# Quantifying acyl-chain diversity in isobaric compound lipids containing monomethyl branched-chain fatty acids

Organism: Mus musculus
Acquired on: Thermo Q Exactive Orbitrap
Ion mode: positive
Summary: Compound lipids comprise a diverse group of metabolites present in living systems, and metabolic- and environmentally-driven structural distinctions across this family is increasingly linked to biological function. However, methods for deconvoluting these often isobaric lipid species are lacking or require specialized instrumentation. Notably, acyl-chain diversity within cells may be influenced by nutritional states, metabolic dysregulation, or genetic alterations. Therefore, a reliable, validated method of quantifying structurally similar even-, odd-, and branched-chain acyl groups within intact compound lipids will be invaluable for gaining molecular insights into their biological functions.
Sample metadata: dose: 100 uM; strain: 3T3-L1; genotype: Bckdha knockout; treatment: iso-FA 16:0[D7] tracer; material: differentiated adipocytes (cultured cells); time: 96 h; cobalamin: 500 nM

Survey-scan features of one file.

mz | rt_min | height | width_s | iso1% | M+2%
810.7518 | 15.44 | 9.2e5 | 2 | 60 | -
896.7677 | 15.44 | 9.0e5 | 2 | 55 | -
894.7532 | 15.44 | 7.9e5 | 2 | 47 | -
872.7677 | 15.44 | 6.9e5 | 2 | - | -
860.7683 | 15.44 | 6.8e5 | 2 | 68 | -
832.7376 | 15.44 | 6.0e5 | 3 | - | -
868.7373 | 15.44 | 6.0e5 | 2 | - | -
870.7520 | 15.44 | 5.6e5 | 2 | - | -
898.7821 | 15.44 | 4.6e5 | 2 | 54 | -
549.4867 | 15.44 | 4.2e5 | 2 | - | -
890.8150 | 15.44 | 4.1e5 | 3 | 37 | -
768.7061 | 15.44 | 3.7e5 | 2 | - | -
882.7521 | 15.44 | 3.5e5 | 3 | - | -
261.1480 | 15.46 | 5.3e5 | 122 | - | -
368.4242 | 15.48 | 3.3e5 | 18 | 28 | -
851.7867 | 15.51 | 5.5e5 | 2 | - | -
794.7213 | 15.51 | 4.7e5 | 2 | - | -
874.7836 | 15.51 | 3.6e5 | 2 | 51 | -
847.7562 | 15.51 | 3.5e5 | 2 | - | -
818.7217 | 15.51 | 3.4e5 | 2 | 50 | -
805.5487 | 15.53 | 9.3e5 | 91 | - | -
822.7524 | 15.54 | 1.6e6 | 1 | 56 | -
820.7373 | 15.54 | 1.3e6 | 1 | 53 | -
848.7683 | 15.54 | 1.3e6 | 1 | 54 | -
850.7832 | 15.54 | 1.1e6 | 1 | - | -
846.7528 | 15.54 | 5.9e5 | 1 | - | -
836.7678 | 15.54 | 5.6e5 | 1 | - | -
834.7527 | 15.54 | 4.7e5 | 1 | 58 | -
876.7998 | 15.54 | 4.4e5 | 2 | - | -
808.7367 | 15.54 | 3.9e5 | 1 | 59 | -
862.7840 | 15.54 | 3.4e5 | 1 | 52 | -
450.3569 | 15.55 | 3.6e6 | 195 | - | -
422.3256 | 15.55 | 1.0e6 | 126 | - | -
430.2428 | 15.55 | 9.3e5 | 98 | 7 | -
792.7063 | 15.57 | 3.4e5 | 2 | 61 | -
429.2395 | 15.61 | 3.4e6 | 97 | - | -
794.7217 | 15.64 | 5.1e5 | 2 | - | -
818.7220 | 15.64 | 3.7e5 | 2 | - | -
451.3603 | 15.70 | 1.1e6 | 193 | 19 | -
822.7525 | 15.75 | 3.3e6 | 1 | 51 | -
